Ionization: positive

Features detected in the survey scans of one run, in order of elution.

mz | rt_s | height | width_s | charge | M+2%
658.609 | 1006 | 2.9e1 | 9 | - | -
595.590 | 1006 | 2.5e1 | 5 | - | -
600.533 | 1006 | 2.3e1 | 10 | - | -
619.428 | 1006 | 2.3e1 | 5 | - | -
473.324 | 1006 | 1.5e1 | 3 | - | -
712.654 | 1006 | 1.4e1 | 3 | - | -
576.535 | 1006 | 4.5e1 | 6 | - | -
524.515 | 1006 | 3.7e1 | 6 | - | -
689.638 | 1006 | 1.5e1 | 5 | - | -
538.521 | 1007 | 5.2e1 | 5 | - | -
590.558 | 1007 | 4.8e1 | 15 | - | -
610.609 | 1007 | 4.0e1 | 4 | - | -
616.567 | 1007 | 3.8e1 | 4 | - | -
553.544 | 1007 | 2.8e1 | 8 | - | -
598.620 | 1007 | 2.0e1 | 5 | - | -
547.491 | 1007 | 1.7e1 | 3 | - | -
621.607 | 1007 | 3.5e1 | 8 | - | -
664.660 | 1007 | 3.4e1 | 2 | - | -
581.580 | 1007 | 3.2e1 | 8 | - | -
660.637 | 1007 | 3.1e1 | 3 | - | -
525.510 | 1007 | 1.7e1 | 5 | - | -
648.639 | 1008 | 3.9e1 | 8 | - | -
313.229 | 1008 | 3.9e1 | 4 | - | -
625.191 | 1008 | 3.3e1 | 3 | - | -
526.532 | 1008 | 2.7e1 | 3 | - | -
167.032 | 1008 | 1.2e1 | 4 | - | -
616.133 | 1008 | 1.0e1 | 6 | - | -
650.640 | 1008 | 4.2e1 | 3 | - | -
558.494 | 1008 | 1.8e1 | 5 | - | -
580.571 | 1009 | 4.9e1 | 5 | - | -
563.523 | 1009 | 2.3e1 | 7 | - | -
549.510 | 1009 | 2.3e1 | 2 | - | -
642.577 | 1009 | 2.3e1 | 3 | - | -
648.625 | 1009 | 4.6e1 | 4 | - | -
588.527 | 1009 | 3.9e1 | 7 | - | -
587.508 | 1009 | 3.0e1 | 7 | - | -
492.440 | 1009 | 1.7e1 | 4 | - | -
440.358 | 1009 | 1.6e1 | 4 | - | -
763.505 | 1010 | 2.4e1 | 6 | - | -
690.671 | 1010 | 2.3e1 | 5 | - | -
533.351 | 1010 | 1.7e1 | 3 | - | -
550.532 | 1010 | 3.6e1 | 4 | - | -
522.504 | 1010 | 2.6e1 | 4 | - | -
494.446 | 1010 | 2.3e1 | 5 | - | -
416.297 | 1010 | 7.4e0 | 5 | - | -
602.546 | 1011 | 3.9e1 | 5 | - | -
548.514 | 1011 | 3.7e1 | 10 | - | -
217.106 | 1011 | 2.8e1 | 4 | - | -
327.243 | 1011 | 1.9e1 | 4 | - | -
184.983 | 1011 | 7.1e0 | 7 | - | -
704.700 | 1011 | 2.1e1 | 5 | - | -
279.157 | 1011 | 1.5e1 | 4 | - | -
149.932 | 1011 | 1.0e1 | 5 | - | -
618.586 | 1012 | 4.8e1 | 13 | - | -
662.646 | 1012 | 4.0e1 | 15 | - | -
534.490 | 1012 | 3.0e1 | 6 | - | -
561.503 | 1012 | 3.0e1 | 6 | - | -
623.635 | 1012 | 2.2e1 | 5 | - | -
129.990 | 1012 | 2.2e1 | 10 | - | -
509.475 | 1012 | 2.1e1 | 5 | - | -
596.605 | 1012 | 5.1e1 | 16 | - | -
406.326 | 1012 | 4.7e1 | 6 | - | -
601.527 | 1012 | 2.7e1 | 4 | - | -
556.583 | 1012 | 2.3e1 | 4 | - | -
103.958 | 1012 | 1.8e1 | 5 | - | -
623.512 | 1012 | 1.7e1 | 4 | - | -
112.014 | 1012 | 7.1e0 | 4 | - | -
663.464 | 1013 | 3.6e1 | 3 | - | -
674.644 | 1013 | 3.4e1 | 9 | - | -
607.593 | 1013 | 3.3e1 | 24 | - | -
638.650 | 1013 | 3.0e1 | 8 | - | -
149.027 | 1013 | 2.6e1 | 3 | - | -
508.470 | 1013 | 2.5e1 | 4 | - | -
626.559 | 1013 | 2.0e1 | 3 | - | -
540.434 | 1013 | 1.7e1 | 4 | - | -
124.087 | 1013 | 1.2e1 | 4 | - | -
538.531 | 1013 | 4.8e1 | 3 | 1 | -
595.588 | 1013 | 3.1e1 | 5 | - | -
635.614 | 1013 | 2.8e1 | 9 | - | -
394.318 | 1013 | 1.7e1 | 5 | - | -
495.467 | 1013 | 1.5e1 | 9 | - | -
552.532 | 1014 | 5.0e1 | 4 | - | -
650.648 | 1014 | 4.5e1 | 4 | - | -
385.292 | 1014 | 3.5e1 | 4 | - | -
540.544 | 1014 | 3.5e1 | 8 | - | -
609.618 | 1014 | 2.9e1 | 6 | - | -
647.617 | 1014 | 2.4e1 | 4 | - | -
341.270 | 1014 | 2.1e1 | 4 | - | -
250.176 | 1014 | 1.7e1 | 4 | - | -
590.563 | 1014 | 4.5e1 | 3 | - | -
694.704 | 1014 | 1.8e1 | 5 | - | -
513.516 | 1014 | 1.4e1 | 4 | - | -
610.617 | 1015 | 4.1e1 | 6 | - | -
600.529 | 1015 | 3.2e1 | 5 | - | -
672.641 | 1015 | 2.8e1 | 4 | - | -
549.504 | 1015 | 2.6e1 | 6 | - | -
619.441 | 1015 | 1.9e1 | 4 | - | -
407.329 | 1015 | 1.5e1 | 3 | - | -
523.380 | 1015 | 1.2e1 | 4 | - | -
581.570 | 1015 | 3.8e1 | 4 | - | -
217.102 | 1015 | 2.2e1 | 3 | - | -
525.506 | 1015 | 2.1e1 | 4 | - | -
764.530 | 1015 | 1.5e1 | 4 | - | -
393.305 | 1016 | 4.8e1 | 7 | - | -
357.255 | 1016 | 4.1e1 | 5 | - | -
552.174 | 1016 | 3.8e1 | 3 | - | -
605.568 | 1016 | 2.6e1 | 3 | - | -
698.630 | 1016 | 1.8e1 | 4 | - | -
542.562 | 1016 | 1.6e1 | 4 | - | -
577.540 | 1016 | 3.9e1 | 14 | - | -
603.549 | 1016 | 3.6e1 | 5 | - | -
558.495 | 1016 | 2.0e1 | 4 | - | -
501.391 | 1016 | 1.4e1 | 3 | - | -
720.703 | 1016 | 1.2e1 | 4 | - | -
622.628 | 1017 | 4.9e1 | 3 | - | -
588.536 | 1017 | 3.7e1 | 8 | - | -
557.102 | 1017 | 2.7e1 | 3 | - | -
571.475 | 1017 | 2.0e1 | 6 | - | -
504.446 | 1017 | 1.6e1 | 7 | - | -
467.441 | 1017 | 1.0e1 | 3 | - | -
149.927 | 1017 | 7.1e0 | 5 | - | -
646.614 | 1017 | 5.0e1 | 7 | - | -
551.171 | 1017 | 3.8e1 | 3 | - | -
586.528 | 1017 | 3.1e1 | 7 | - | -
647.635 | 1017 | 2.3e1 | 3 | - | -
497.486 | 1017 | 1.9e1 | 4 | - | -
526.428 | 1017 | 1.7e1 | 7 | - | -
559.092 | 1017 | 1.2e1 | 5 | - | -
445.304 | 1018 | 4.6e1 | 3 | - | -
616.574 | 1018 | 3.5e1 | 4 | - | -
619.606 | 1018 | 2.6e1 | 4 | - | -
112.090 | 1018 | 1.8e1 | 4 | - | -
584.612 | 1018 | 1.8e1 | 3 | - | -
304.973 | 1018 | 1.7e1 | 7 | - | -
525.521 | 1018 | 1.5e1 | 5 | - | -
747.529 | 1018 | 1.4e1 | 4 | - | -
650.654 | 1018 | 3.8e1 | 3 | - | -
520.497 | 1018 | 2.1e1 | 6 | - | -
663.647 | 1018 | 2.0e1 | 6 | - | -
511.490 | 1018 | 1.5e1 | 5 | - | -
596.598 | 1019 | 4.7e1 | 5 | 1 | -
630.584 | 1019 | 3.5e1 | 11 | - | -
399.309 | 1019 | 3.0e1 | 6 | - | -
414.271 | 1019 | 2.6e1 | 5 | - | -
533.464 | 1019 | 1.7e1 | 4 | - | -
764.520 | 1019 | 1.6e1 | 4 | - | -
649.632 | 1019 | 3.7e1 | 5 | - | -
523.505 | 1019 | 3.3e1 | 8 | - | -
593.576 | 1019 | 3.0e1 | 5 | - | -
489.350 | 1019 | 2.6e1 | 6 | - | -
765.487 | 1019 | 2.5e1 | 3 | - | -
533.362 | 1019 | 2.1e1 | 8 | - | -
670.617 | 1019 | 2.0e1 | 6 | - | -
605.391 | 1019 | 1.8e1 | 4 | - | -
610.620 | 1020 | 3.9e1 | 4 | - | -
602.557 | 1020 | 3.6e1 | 4 | - | -
690.672 | 1020 | 2.7e1 | 3 | - | -
136.021 | 1020 | 1.3e1 | 5 | - | -
648.633 | 1021 | 5.0e1 | 8 | - | -
565.538 | 1021 | 3.7e1 | 2 | - | -
623.626 | 1021 | 3.2e1 | 8 | - | -
652.649 | 1021 | 3.1e1 | 7 | - | -
556.569 | 1021 | 2.4e1 | 8 | - | -
508.469 | 1021 | 2.1e1 | 3 | - | -
327.243 | 1021 | 2.0e1 | 7 | - | -
726.679 | 1021 | 1.9e1 | 2 | - | -
536.511 | 1021 | 4.9e1 | 11 | - | -
574.519 | 1021 | 3.9e1 | 7 | - | -
273.164 | 1021 | 2.4e1 | 5 | - | -
265.959 | 1021 | 1.8e1 | 2 | - | -
673.636 | 1021 | 1.7e1 | 14 | - | -
702.668 | 1022 | 2.3e1 | 4 | - | -
527.420 | 1022 | 1.6e1 | 4 | - | -
591.568 | 1022 | 3.7e1 | 8 | - | -
692.684 | 1022 | 2.4e1 | 3 | - | -
661.635 | 1022 | 2.0e1 | 3 | - | -
679.478 | 1022 | 1.6e1 | 5 | - | -
524.500 | 1023 | 3.9e1 | 6 | - | -
617.579 | 1023 | 3.0e1 | 8 | - | -
656.602 | 1023 | 2.9e1 | 5 | - | -
704.693 | 1023 | 2.7e1 | 8 | - | -
331.203 | 1023 | 1.6e1 | 4 | - | -
621.620 | 1024 | 3.2e1 | 4 | - | -
672.630 | 1024 | 3.1e1 | 10 | - | -
639.638 | 1024 | 2.8e1 | 4 | - | -
559.494 | 1024 | 2.5e1 | 7 | - | -
664.670 | 1024 | 4.2e1 | 7 | - | -
496.458 | 1024 | 3.5e1 | 9 | - | -
589.542 | 1024 | 3.1e1 | 6 | - | -
751.518 | 1024 | 2.4e1 | 3 | - | -
558.484 | 1024 | 2.3e1 | 5 | - | -
498.499 | 1024 | 2.0e1 | 3 | - | -
542.434 | 1024 | 1.9e1 | 5 | - | -
424.349 | 1024 | 1.5e1 | 8 | - | -
630.590 | 1025 | 4.5e1 | 3 | - | -
508.468 | 1025 | 3.4e1 | 3 | - | -
637.634 | 1025 | 3.0e1 | 4 | - | -
273.174 | 1025 | 2.1e1 | 4 | - | -
335.285 | 1025 | 1.4e1 | 6 | - | -
514.527 | 1025 | 1.2e1 | 5 | - | -
406.334 | 1025 | 3.7e1 | 9 | - | -
535.501 | 1025 | 3.5e1 | 5 | - | -
680.682 | 1025 | 3.2e1 | 8 | - | -
473.348 | 1025 | 3.0e1 | 6 | - | -
512.507 | 1025 | 2.9e1 | 4 | - | -
673.622 | 1025 | 2.6e1 | 4 | - | -
597.609 | 1025 | 2.4e1 | 3 | - | -
511.500 | 1025 | 2.2e1 | 6 | - | -
509.476 | 1025 | 2.0e1 | 6 | - | -
226.954 | 1025 | 1.7e1 | 5 | - | -
391.277 | 1026 | 4.8e1 | 5 | - | -
534.491 | 1026 | 4.6e1 | 9 | - | -
551.534 | 1026 | 3.9e1 | 5 | - | -
546.493 | 1026 | 2.2e1 | 6 | - | -
556.445 | 1026 | 2.1e1 | 4 | - | -
720.715 | 1026 | 1.9e1 | 10 | - | -
664.483 | 1026 | 1.7e1 | 4 | - | -
105.954 | 1026 | 1.0e1 | 5 | - | -
562.522 | 1026 | 4.7e1 | 25 | - | -
103.959 | 1026 | 2.9e1 | 8 | - | -
261.132 | 1026 | 1.6e1 | 7 | - | -
647.622 | 1027 | 4.3e1 | 9 | - | -
510.494 | 1027 | 4.0e1 | 3 | - | -
611.634 | 1027 | 2.9e1 | 4 | - | -
569.580 | 1027 | 2.6e1 | 5 | - | -
371.272 | 1027 | 2.6e1 | 4 | - | -
689.652 | 1027 | 2.5e1 | 4 | - | -
526.421 | 1027 | 2.4e1 | 8 | - | -
393.305 | 1027 | 2.2e1 | 6 | - | -
544.484 | 1027 | 2.0e1 | 5 | - | -
954.617 | 1027 | 1.7e1 | 4 | - | -
733.555 | 1027 | 1.3e1 | 4 | - | -
111.019 | 1027 | 1.3e1 | 7 | - | -
644.605 | 1027 | 4.7e1 | 3 | - | -
614.540 | 1027 | 4.7e1 | 4 | - | -
650.654 | 1027 | 4.6e1 | 3 | - | -
678.671 | 1027 | 4.4e1 | 4 | - | -
598.620 | 1027 | 2.8e1 | 6 | - | -
525.521 | 1027 | 2.5e1 | 9 | - | -
730.718 | 1027 | 1.7e1 | 5 | - | -
265.967 | 1027 | 1.7e1 | 4 | - | -
102.095 | 1027 | 1.6e1 | 3 | - | -
357.259 | 1028 | 4.6e1 | 7 | - | -
548.509 | 1028 | 4.4e1 | 5 | - | -
666.666 | 1028 | 3.3e1 | 7 | - | -
619.579 | 1028 | 3.3e1 | 4 | - | -
525.505 | 1028 | 2.9e1 | 6 | - | -
718.710 | 1028 | 2.9e1 | 5 | - | -
681.684 | 1028 | 2.3e1 | 6 | - | -
341.264 | 1028 | 1.9e1 | 6 | - | -
589.528 | 1028 | 3.5e1 | 4 | - | -
763.508 | 1028 | 2.5e1 | 6 | - | -
747.559 | 1028 | 2.2e1 | 5 | - | -
518.462 | 1028 | 1.9e1 | 3 | - | -
595.575 | 1029 | 4.4e1 | 5 | - | -
560.511 | 1029 | 4.0e1 | 11 | - | -
355.281 | 1029 | 2.5e1 | 8 | - | -
691.701 | 1029 | 1.4e1 | 6 | - | -
400.307 | 1029 | 1.2e1 | 7 | - | -
616.563 | 1029 | 5.1e1 | 5 | - | -
146.982 | 1029 | 4.3e1 | 20 | - | -
549.510 | 1029 | 3.9e1 | 5 | - | -
751.496 | 1029 | 2.3e1 | 3 | - | -
173.076 | 1029 | 1.0e1 | 4 | - | -
593.569 | 1030 | 5.2e1 | 13 | - | -
487.355 | 1030 | 4.0e1 | 8 | - | -
553.554 | 1030 | 3.9e1 | 4 | - | -
635.620 | 1030 | 3.6e1 | 7 | - | -
537.512 | 1030 | 3.5e1 | 4 | - | -
709.516 | 1030 | 2.2e1 | 3 | - | -
541.428 | 1030 | 1.7e1 | 3 | - | -
756.726 | 1030 | 1.5e1 | 3 | - | -
385.293 | 1030 | 4.1e1 | 10 | - | -
562.526 | 1031 | 4.6e1 | 7 | - | -
575.520 | 1031 | 4.1e1 | 24 | - | -
579.561 | 1031 | 3.9e1 | 5 | - | -
623.624 | 1031 | 3.3e1 | 4 | - | -
103.957 | 1031 | 2.4e1 | 17 | - | -
102.087 | 1031 | 1.8e1 | 5 | - | -
602.552 | 1032 | 5.0e1 | 6 | - | -
574.526 | 1032 | 4.4e1 | 10 | - | -
549.496 | 1032 | 4.1e1 | 6 | - | -
526.529 | 1032 | 3.7e1 | 8 | - | -
583.587 | 1032 | 3.6e1 | 4 | - | -
586.505 | 1032 | 3.4e1 | 5 | - | -
704.685 | 1032 | 3.0e1 | 5 | - | -
368.389 | 1032 | 2.6e1 | 4 | - | -
520.473 | 1032 | 2.5e1 | 4 | - | -
633.453 | 1032 | 2.3e1 | 3 | - | -
641.563 | 1032 | 2.1e1 | 3 | - | -
500.517 | 1032 | 1.4e1 | 4 | - | -
693.473 | 1032 | 1.1e1 | 8 | - | -
313.238 | 1032 | 3.9e1 | 5 | - | -
617.567 | 1032 | 3.6e1 | 6 | - | -
647.609 | 1032 | 3.1e1 | 7 | - | -
441.301 | 1033 | 4.6e1 | 6 | - | -
605.571 | 1033 | 3.7e1 | 7 | - | -
429.317 | 1033 | 3.2e1 | 7 | - | -
512.516 | 1033 | 2.8e1 | 6 | - | -
625.638 | 1033 | 2.7e1 | 7 | - | -
391.280 | 1033 | 2.3e1 | 3 | - | -
498.505 | 1033 | 2.0e1 | 4 | - | -
664.667 | 1033 | 5.1e1 | 15 | - | -
674.647 | 1033 | 5.0e1 | 8 | - | -
591.553 | 1033 | 4.6e1 | 9 | - | -
639.657 | 1033 | 2.3e1 | 6 | - | -
452.395 | 1033 | 1.8e1 | 5 | - | -
687.655 | 1033 | 1.8e1 | 3 | - | -
542.432 | 1033 | 1.5e1 | 6 | - | -
616.575 | 1034 | 4.9e1 | 6 | - | -
652.668 | 1034 | 4.8e1 | 4 | - | -
401.286 | 1034 | 4.4e1 | 5 | - | -
313.233 | 1034 | 4.1e1 | 12 | - | -
551.523 | 1034 | 3.8e1 | 11 | - | -
129.986 | 1034 | 2.3e1 | 4 | - | -
107.967 | 1034 | 9.1e0 | 4 | - | -
644.605 | 1034 | 4.2e1 | 8 | - | -
628.552 | 1034 | 4.2e1 | 12 | - | -
600.540 | 1034 | 3.9e1 | 3 | - | -
553.541 | 1034 | 3.8e1 | 5 | - | -
670.609 | 1034 | 3.1e1 | 5 | - | -
677.501 | 1034 | 2.6e1 | 4 | - | -
679.662 | 1034 | 2.2e1 | 5 | - | -
380.339 | 1034 | 2.0e1 | 3 | - | -
544.474 | 1034 | 2.0e1 | 8 | - | -
408.364 | 1034 | 1.8e1 | 3 | - | -
599.634 | 1034 | 8.4e0 | 3 | - | -
341.264 | 1035 | 2.3e1 | 4 | - | -
226.955 | 1035 | 2.1e1 | 7 | - | -
111.021 | 1035 | 1.0e1 | 3 | - | -
526.524 | 1035 | 4.4e1 | 12 | - | -
102.128 | 1035 | 3.3e1 | 45 | - | -
615.556 | 1035 | 3.2e1 | 5 | - | -
706.692 | 1035 | 2.7e1 | 3 | - | -
698.643 | 1035 | 2.6e1 | 4 | - | -
573.516 | 1035 | 2.0e1 | 6 | - | -
655.669 | 1035 | 1.2e1 | 4 | - | -
261.125 | 1035 | 1.1e1 | 5 | - | -
676.659 | 1036 | 5.1e1 | 13 | - | -
635.626 | 1036 | 4.3e1 | 4 | - | -
567.554 | 1036 | 3.0e1 | 4 | - | -
689.669 | 1036 | 2.6e1 | 6 | - | -
558.484 | 1036 | 2.3e1 | 6 | - | -
355.284 | 1036 | 2.6e1 | 3 | - | -
644.591 | 1037 | 4.7e1 | 6 | - | -
665.659 | 1037 | 2.7e1 | 5 | - | -
583.581 | 1037 | 2.3e1 | 5 | - | -
518.462 | 1037 | 1.8e1 | 5 | - | -
536.512 | 1037 | 5.1e1 | 9 | - | -
660.637 | 1037 | 5.1e1 | 19 | - | -
721.498 | 1037 | 5.0e1 | 8 | - | -
591.549 | 1037 | 3.9e1 | 9 | - | -
535.497 | 1037 | 2.8e1 | 5 | - | -
102.089 | 1037 | 1.5e1 | 4 | - | -
565.547 | 1038 | 4.5e1 | 5 | - | -
605.570 | 1038 | 3.6e1 | 2 | - | -
522.502 | 1038 | 2.9e1 | 3 | - | -
313.238 | 1038 | 2.9e1 | 4 | - | -
1357.927 | 1038 | 2.4e1 | 4 | - | -
574.522 | 1038 | 4.1e1 | 7 | - | -
532.476 | 1038 | 3.0e1 | 5 | - | -
526.418 | 1038 | 2.6e1 | 8 | - | -
617.574 | 1038 | 2.3e1 | 4 | - | -
514.532 | 1038 | 1.9e1 | 5 | - | -
380.331 | 1038 | 1.8e1 | 5 | - | -
105.953 | 1038 | 1.2e1 | 5 | - | -
721.509 | 1039 | 4.3e1 | 3 | - | -
722.503 | 1039 | 3.6e1 | 7 | - | -
688.453 | 1039 | 3.4e1 | 4 | - | -
583.594 | 1039 | 2.8e1 | 3 | - | -
523.496 | 1039 | 2.3e1 | 3 | - | -
393.299 | 1039 | 1.4e1 | 6 | - | -
630.583 | 1039 | 4.9e1 | 7 | - | -
563.513 | 1039 | 3.9e1 | 5 | - | -
749.508 | 1039 | 3.4e1 | 5 | - | -
845.630 | 1039 | 3.0e1 | 6 | - | -
1349.881 | 1039 | 2.6e1 | 3 | - | -
706.715 | 1039 | 2.4e1 | 4 | - | -
1370.935 | 1039 | 2.1e1 | 4 | 1 | -
554.554 | 1040 | 4.9e1 | 14 | - | -
749.524 | 1040 | 3.9e1 | 6 | - | -
567.565 | 1040 | 3.1e1 | 7 | - | -
429.311 | 1040 | 2.9e1 | 8 | - | -
619.588 | 1040 | 2.7e1 | 3 | - | -
542.563 | 1040 | 1.9e1 | 4 | - | -
399.313 | 1040 | 4.7e1 | 3 | - | -
548.508 | 1040 | 4.7e1 | 9 | - | -
1347.872 | 1040 | 4.4e1 | 4 | - | -
621.608 | 1040 | 3.1e1 | 2 | - | -
575.514 | 1040 | 2.9e1 | 5 | - | -
469.394 | 1040 | 1.4e1 | 4 | - | -
605.579 | 1041 | 4.6e1 | 9 | - | -
674.648 | 1041 | 4.2e1 | 6 | - | -
579.560 | 1041 | 4.0e1 | 9 | - | -
441.301 | 1041 | 3.2e1 | 4 | - | -
570.454 | 1041 | 2.6e1 | 7 | - | -
612.527 | 1041 | 2.4e1 | 3 | - | -
124.091 | 1041 | 1.4e1 | 5 | - | -
530.462 | 1041 | 1.1e1 | 3 | - | -
487.359 | 1041 | 4.4e1 | 4 | - | -
